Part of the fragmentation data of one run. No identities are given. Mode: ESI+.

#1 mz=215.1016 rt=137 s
strong (>30%): 120.0070 215.1023
medium (5-30%): 64.9890 81.0240 92.0061 93.0265 95.0442 110.0206 110.0574 111.0431 118.0269 121.0124 123.0437 128.0727 129.0344 139.0383 142.0271 150.9360 169.0585 185.0431 198.0658 199.0721 213.0771
weak (<5%): 91.0121 105.0280 137.0263 143.0356 145.0285 157.0433 159.0479 168.0491 168.0728 170.0322 170.0650 197.0388 197.0843

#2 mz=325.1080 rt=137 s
strong (>30%): 128.0169 174.0297 193.0708
medium (5-30%): 86.9820 99.9982 101.9966 106.0252 107.0091 129.0206 136.0410 146.0298 151.0538 164.0404 194.0736 279.0983 325.1099
weak (<5%): 79.0085 80.9985 85.9620 94.0243 95.0073 112.9899 113.9981 119.0477 123.0441 130.0123 134.0249 139.0503 152.0383 160.0116 163.0564 175.0582 176.0379 178.0564 201.0394 246.1145

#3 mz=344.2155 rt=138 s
strong (>30%): 91.0114 106.0248 144.0109 148.0432 201.0406 237.0810 255.0941
medium (5-30%): 79.0082 86.9837 89.0161 101.0180 101.9959 107.0089 112.9665 113.9990 118.9604 120.0071 120.0424 130.0305 130.9808 132.0086 146.0287 148.0084 160.0105 173.0411 174.0285 176.0430 193.0723 213.0414 227.0963 256.0996 259.0523 299.0848 300.0956 342.1841 344.2116

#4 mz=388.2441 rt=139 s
strong (>30%): 89.0162 133.0509
medium (5-30%): 90.0204 106.0254 110.0323 113.0215 122.0339 123.0403 134.0555 139.0409 144.0145 144.0690 157.0543 160.0119 177.0839 201.0863 221.1168 253.0915 254.0956 255.0911 281.0892 282.0933 283.0897 315.0756 327.1892 371.2207 386.1843
weak (<5%): 109.0242 124.0471 131.0364 173.0435 175.0650 245.1219 249.1143 263.1267 316.0709

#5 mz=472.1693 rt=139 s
strong (>30%): 160.0117 295.1128
medium (5-30%): 104.0303 113.9984 122.0435 164.0403 183.0129 191.0554 229.0421 257.0402 296.1159 351.0891
weak (<5%): 86.0157 106.0248 107.0090 124.9981 128.0162 136.9995 161.0150 162.0105 164.9985 173.0448 173.0615 174.0300 187.0273 192.0396 210.0520 211.0288 213.0445 230.0463 236.0163 263.1284 277.0999 297.1194 333.0770 453.3371

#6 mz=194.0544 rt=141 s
strong (>30%): 76.9921 95.0064 105.0040 107.0089
medium (5-30%): 79.0082 91.0104 106.0082 108.0127
weak (<5%): 77.9962 80.0108 85.0081 93.0260 93.9997 96.0102 105.0298 110.0230 118.0277 119.0152 119.0497 121.0290 128.0330 130.0316 132.0188 133.0482 135.0493 137.0592 147.0474 148.0440 148.9898 149.0729 150.9352 166.0921 178.0578 192.0756 194.0547

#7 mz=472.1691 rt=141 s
strong (>30%): 160.0117 295.1128
medium (5-30%): 104.0302 113.9990 122.0439 164.0404 183.0125 191.0549 229.0421 257.0395 296.1159
weak (<5%): 86.0157 106.0243 107.0093 124.9979 128.0170 137.0002 161.0149 161.0621 162.0082 164.9998 173.0629 174.0291 192.0392 193.0702 201.0413 202.0693 210.0519 211.0291 213.0449 277.1010 297.1182 333.0777 351.0892 435.3252 453.3377

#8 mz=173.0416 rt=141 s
strong (>30%): 104.0088 128.0134 155.0287
medium (5-30%): 145.0432 156.0321 173.0418
weak (<5%): 76.9927 91.0113 95.0067 105.0075 129.0162 146.0275

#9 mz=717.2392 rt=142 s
strong (>30%): 106.0249 160.0116 174.0294 191.0579 307.0965 324.1238 333.0771
medium (5-30%): 128.0172 151.0542 175.0576 189.0415 193.0694 201.0410 259.0527 263.1277 278.1141 279.0982 306.1085 308.0994 325.1163 326.1172 334.1042 350.1042 369.1006 381.1494 514.2089 515.2113 524.1929
weak (<5%): 147.0593 175.0332 261.0856 296.1224 305.0800 323.1352 335.1078 483.1642

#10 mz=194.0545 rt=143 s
strong (>30%): 76.9920 79.0085 95.0066 105.0045 107.0090
medium (5-30%): 85.0080 91.0113 96.0115 178.0568
weak (<5%): 71.9957 74.0137 77.9949 80.0089 81.0266 93.0247 106.0075 107.0454 108.0143 110.0199 117.0302 118.0270 119.0130 119.0468 121.0648 123.0461 133.0205 133.0648 134.0271 135.0450 146.0263 148.0434 149.0641 150.9378 176.0768 179.0413 194.0551

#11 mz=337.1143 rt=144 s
strong (>30%): 106.0248 113.9983 160.0116
medium (5-30%): 86.9820 128.0173 134.0244 146.0264 147.0585 151.0545 157.0437 161.0146 173.0420 174.0286 175.0583 189.0417 201.0406 213.0411 259.0536 279.0977 293.0785 307.0951 324.1246 333.0777
weak (<5%): 107.0280 114.9829 118.0277 122.9885 130.0307 145.0403 216.0595 230.0712 261.0851 278.1120 289.0834 306.1081 335.1810

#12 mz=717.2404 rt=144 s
strong (>30%): 106.0250 160.0121 174.0293 191.0578 307.0966 324.1238 333.0772
medium (5-30%): 128.0169 151.0536 175.0577 201.0405 259.0521 278.1138 279.0979 306.1094 308.0993 325.1221 326.1198 334.1052 350.1050 369.1014 381.1491 483.1642 514.2087 515.2133 524.1934
weak (<5%): 147.0589 173.0421 175.0327 189.0427 192.0609 261.0869 289.0831 296.1228 323.1356 335.1080

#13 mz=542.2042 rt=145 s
strong (>30%): 106.0249 140.0365 148.0432 160.0118 176.0419 193.0707 201.0405 259.0519 279.0952 333.0771
medium (5-30%): 107.0284 110.0206 113.9990 146.0269 161.0143 163.0558 164.0404 173.0418 174.0277 191.0552 194.0737 213.0423 222.0688 241.0390 250.0992 251.0981 280.0994 287.0685 289.0829 306.1084 307.0955 324.1221 334.0802 367.1394 383.1625 539.2612

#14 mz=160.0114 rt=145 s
strong (>30%): 86.9822 113.9984
medium (5-30%): 70.0184 88.9790 107.0460 110.0218 115.0145 116.0106 117.0208 129.0357 130.0291 133.0389
weak (<5%): 76.9911 84.9665 105.0278 106.0258 107.0085 132.0335 143.0463 144.0446 160.0129

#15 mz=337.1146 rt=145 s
strong (>30%): 106.0250 113.9986 160.0116
medium (5-30%): 86.9820 114.9830 128.0171 132.0443 134.0243 145.0423 146.0280 147.0585 157.0453 161.0138 173.0422 174.0290 175.0579 189.0426 191.0569 201.0408 213.0412 230.0705 259.0535 261.0845 279.0984 289.0816 307.0960 324.1223 333.0776
weak (<5%): 118.0269 162.0096 163.0572 187.0269 216.0600 251.0983 278.1139 306.1108

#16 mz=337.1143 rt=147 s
strong (>30%): 106.0250 160.0116
medium (5-30%): 86.9818 113.9984 128.0163 132.0458 134.0250 146.0275 147.0582 157.0445 161.0147 173.0411 174.0291 175.0572 189.0424 191.0567 201.0401 213.0423 230.0696 236.0705 259.0540 261.0862 279.0981 289.0818 307.0964 324.1233 333.0777
weak (<5%): 107.0273 114.9826 145.0425 162.0061 187.0237 208.0733 251.0983 305.0802 306.1079

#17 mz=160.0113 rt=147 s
strong (>30%): 86.9826 113.9988
medium (5-30%): 70.0160 91.0120 95.0072 106.0247 115.0037 130.0291 133.0358 142.0005
weak (<5%): 76.9938 87.9855 93.0146 103.0144 105.0252 111.9820 116.0113 117.0282 118.0257 119.0485 128.0252 131.0289 132.0348 133.0645 143.0472 147.0355 160.0106

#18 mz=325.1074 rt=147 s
strong (>30%): 128.0167 174.0294 193.0707
medium (5-30%): 86.9818 99.9979 107.0093 129.0205 136.0409 146.0292 151.0540 279.0989 325.1079
weak (<5%): 79.0091 80.9994 85.9615 94.0224 95.0067 99.0135 101.9959 106.0249 112.9906 113.9982 114.9826 130.0134 152.0385 160.0125 162.9899 164.0394 175.0340 175.0572 176.0389 178.0571 194.0550 194.0734 246.1162 280.1004

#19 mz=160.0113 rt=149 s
strong (>30%): 86.9819 113.9982
medium (5-30%): 106.0249 132.0345
weak (<5%): 70.0169 87.9857 95.0054 99.9819 104.0097 105.0012 105.0300 115.9943 116.0137 117.0271 118.0254 119.0260 127.0186 130.0302 133.0421 142.0004 147.0453 160.0119

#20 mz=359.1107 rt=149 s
strong (>30%): 106.0249 113.9985 160.0117
medium (5-30%): 86.9819 114.9829 118.0271 128.0165 132.0452 146.0276 147.0584 157.0447 161.0146 162.0103 173.0418 174.0291 175.0578 189.0421 191.0565 201.0406 213.0418 259.0524 261.0856 279.0967 289.0821 307.0958 324.1238 333.0775
weak (<5%): 107.0281 134.0249 163.0563 217.0402 222.0674 230.0704 251.0973 287.0678 305.0805

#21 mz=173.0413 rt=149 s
strong (>30%): 104.0087 128.0132 155.0287
medium (5-30%): 105.0080 145.0427 156.0316 173.0417
weak (<5%): 76.9923 91.0115 95.0067 122.0231 129.0164 146.0271

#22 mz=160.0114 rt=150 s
strong (>30%): 86.9826 113.9985
medium (5-30%): 70.0158 115.0018 160.0121
weak (<5%): 80.9872 84.9649 87.9813 91.0097 99.9836 106.0241 115.9941 117.0216 129.0322 131.0317 132.0316 133.0402 134.0272 141.9986 146.0304

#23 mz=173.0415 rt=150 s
strong (>30%): 104.0086 128.0135 155.0287
medium (5-30%): 105.0059 129.0164 145.0427 156.0325 173.0419
weak (<5%): 76.9931 91.0106 95.0065 111.9807 112.9901 113.9984 118.0264 122.0223 132.0554 144.0480 146.0293 154.0324

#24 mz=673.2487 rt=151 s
strong (>30%): 106.0251 160.0117 174.0293 191.0579 324.1237 333.0773
medium (5-30%): 128.0167 151.0542 175.0577 189.0431 193.0707 201.0409 259.0523 279.0979 306.1093 307.0968 308.0982 325.1164 326.1190 334.1044 350.1053 369.1010 381.1492 483.1650 514.2088 515.2119 524.1929
weak (<5%): 147.0595 161.0145 175.0320 278.1145 293.0782 296.1223 323.1366 335.1091 673.2461

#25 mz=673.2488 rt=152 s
strong (>30%): 106.0249 174.0293 191.0579 324.1237 333.0775 514.2090
medium (5-30%): 128.0169 151.0540 160.0120 175.0579 189.0425 201.0407 259.0524 278.1143 279.0986 306.1097 307.0967 308.0991 325.1254 326.1219 334.1048 350.1051 381.1495 483.1657 515.2127 524.1949
weak (<5%): 147.0587 175.0325 192.0609 261.0862 289.0836 296.1234 335.1096 382.1519 525.1964 673.2510

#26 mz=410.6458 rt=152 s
strong (>30%): 160.0118
medium (5-30%): 106.0247 113.9991 147.0588 161.0146 161.0612 175.0582 201.0404 259.0518 277.1007 294.1289 333.0778
weak (<5%): 104.0294 115.0023 122.0432 141.9983 145.0439 146.0274 148.0612 159.0454 162.0096 163.0558 173.0422 174.0288 189.0394 191.0535 213.0423 241.0418 249.1080 287.0670 289.0829 295.1306 306.1056 324.1219 334.0844 351.1566

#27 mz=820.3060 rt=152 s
strong (>30%): 106.0249 160.0120 174.0298 191.0571 294.1289 324.1236 325.1156 333.0775 484.2151 514.2084
medium (5-30%): 161.0616 175.0578 201.0407 208.0837 259.0512 279.0977 295.1149 296.1212 306.1076 307.0984 326.1168 334.1043 335.1078 369.1012 381.1479 483.1664 485.2177 494.1978 515.2113 524.1946 525.1958 540.1884 643.2552 673.2479 674.2523 817.4120

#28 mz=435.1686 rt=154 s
strong (>30%): 132.0083
medium (5-30%): 93.0118 106.0250 113.9986 133.0126 150.0234 160.0118 225.0795 269.0746 325.1054
weak (<5%): 107.0258 121.0637 122.0355 123.0409 147.0474 151.0272 159.0856 173.0405 174.0314 175.0569 189.0412 193.0718 199.0706 201.0392 206.0561 219.0345 251.0608 255.0917 270.0774 279.0923 324.1266 326.1066 343.1164 417.1593 432.2371 433.2181

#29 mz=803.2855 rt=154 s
strong (>30%): 160.0119 325.1082 369.1013
medium (5-30%): 128.0169 161.0155 174.0295 193.0707 279.0988 295.1133 326.1111 327.1071 343.1162 351.0900 370.1035 417.1595
weak (<5%): 93.0118 106.0251 113.9994 122.0443 162.0083 175.0326 191.0586 194.0744 257.0398 280.1024 296.1165 307.0937 308.0810 324.1226 333.0766 344.1185 352.0928 371.1003 418.1598 435.1731 472.1718

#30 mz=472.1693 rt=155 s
strong (>30%): 160.0119 295.1129
medium (5-30%): 104.0301 113.9986 122.0439 164.0406 183.0124 191.0551 229.0423 257.0396 296.1163
weak (<5%): 86.0156 106.0249 107.0091 124.9976 128.0166 137.0003 161.0150 161.0621 162.0089 164.9994 165.0441 173.0625 174.0296 192.0399 193.0709 202.0689 210.0523 211.0295 213.0454 230.0448 236.0164 277.0995 297.1188 333.0778 351.0886

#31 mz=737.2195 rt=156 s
strong (>30%): 160.0119 325.1081 369.1009
medium (5-30%): 128.0169 161.0149 174.0295 193.0708 279.0988 326.1110 327.1066 351.0889 370.1041 371.1005
weak (<5%): 113.9984 146.0303 152.0384 162.0087 175.0323 176.0271 194.0731 208.0187 210.0516 229.0421 257.0399 262.0704 280.1022 281.0965 307.0962 308.0803 333.0775 352.0940

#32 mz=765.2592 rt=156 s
strong (>30%): 160.0118 174.0295 325.1078 369.1010
medium (5-30%): 128.0166 161.0151 193.0707 279.0988 326.1109 327.1069 351.0896 370.1042
weak (<5%): 106.0254 113.9985 146.0313 152.0378 162.0081 175.0332 176.0271 194.0731 208.0174 210.0518 229.0412 257.0396 262.0707 265.0786 280.1014 281.0993 295.1138 307.0962 308.0802 333.0781 352.1126 371.0993

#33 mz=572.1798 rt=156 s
strong (>30%): 106.0250 160.0118 174.0297 325.1085 333.0780
medium (5-30%): 113.9990 128.0170 132.0088 134.0247 147.0587 161.0142 173.0416 175.0303 175.0582 191.0580 193.0706 194.0714 201.0414 213.0425 259.0520 265.0790 279.0990 293.0766 310.1029 326.1092 327.1047 334.0810 350.1064 351.0898 369.0999
weak (<5%): 129.0200 146.0301 264.0951 287.0693 307.0946 370.1046

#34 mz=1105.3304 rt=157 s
strong (>30%): 160.0118 325.1081 369.1010
medium (5-30%): 174.0296 279.0990 326.1111 351.0890 370.1043 371.1006
weak (<5%): 113.9983 128.0162 161.0150 162.0082 193.0710 280.1010 324.1257 327.1078 333.0776 352.0945 526.2107

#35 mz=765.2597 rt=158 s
strong (>30%): 160.0117 325.1082 369.1010
medium (5-30%): 128.0168 161.0145 174.0293 193.0711 279.0990 326.1111 327.1080 351.0893 370.1039
weak (<5%): 106.0246 113.9982 146.0314 152.0387 162.0087 175.0328 176.0285 194.0734 201.0425 229.0419 257.0399 262.0711 280.1027 307.0955 308.0800 310.1054 324.1228 333.0764 352.0962 352.1131 371.1010 514.2052

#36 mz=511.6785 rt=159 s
strong (>30%): 106.0250 160.0119 333.0775
medium (5-30%): 113.9987 116.0323 147.0585 158.0500 161.0147 173.0423 174.0292 175.0585 175.0786 191.0570 201.0406 255.0940 256.0988 259.0522 279.0970 299.0872 307.0965 310.1037 324.1231 334.0820 381.1473
weak (<5%): 128.0170 146.0275 148.0100 162.0087 163.0565 213.0417 265.0789 287.0691 306.1100 325.1266 467.1867 494.1994

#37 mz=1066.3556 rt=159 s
strong (>30%): 106.0249 324.1230 333.0771 381.1477 514.2065 540.1904 673.2469 714.2739 832.2849 1022.3658
medium (5-30%): 160.0115 191.0572 208.0833 296.1228 325.1250 334.0830 350.1044 382.1501 391.1309 483.1653 486.2091 515.2108 524.1912 541.1931 674.2510 683.2307 699.2294 704.2888 715.2756 833.2889 863.3278 864.3306 873.3129 874.3167 1023.3679 1024.3669

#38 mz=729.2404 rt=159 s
strong (>30%): 106.0250 160.0118 174.0292 324.1239 325.1102 333.0775
medium (5-30%): 113.9987 128.0170 147.0578 161.0144 162.0090 173.0423 175.0580 191.0575 193.0700 201.0410 203.0565 259.0518 265.0787 279.0975 307.0961 308.1236 310.1040 326.1143 334.0812 335.0761 336.1226 352.1167 369.1006 381.1474 393.1509 514.2053 526.2088 527.2110 540.1902 673.2479

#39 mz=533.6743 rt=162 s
strong (>30%): 106.0251 160.0117 333.0770
medium (5-30%): 113.9985 161.0148 173.0421 174.0289 175.0579 191.0570 201.0402 213.0413 259.0518 279.0967 307.0957 324.1238 334.0815 381.1477 514.2092
weak (<5%): 107.0282 128.0167 146.0281 151.0541 162.0088 163.0556 189.0420 208.0829 217.0397 241.0394 255.0935 278.1150 287.0682 289.0833 306.1095 325.1260 335.0783 350.1048

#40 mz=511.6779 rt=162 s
strong (>30%): 160.0116
medium (5-30%): 106.0247 113.9984 161.0144 174.0287 175.0580 201.0405 255.0931 259.0514 320.0926 324.1235 333.0767
weak (<5%): 130.9796 146.0271 147.0584 148.0099 157.0448 161.0394 162.0083 173.0416 189.0409 191.0575 204.0548 213.0421 217.0400 256.0977 278.1726 287.0681 299.0864 305.0797 306.1095 307.0968 321.0952 334.0833 337.1174 453.1529

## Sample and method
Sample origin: Pseudo-nitzschia multistriata
Acquired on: impact HD
Sample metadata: extract: methanol; C18 solid phase extraction; material: culture supernatant (exometabolome)
Study: Pseudo-nitzschia multistriata
Keywords: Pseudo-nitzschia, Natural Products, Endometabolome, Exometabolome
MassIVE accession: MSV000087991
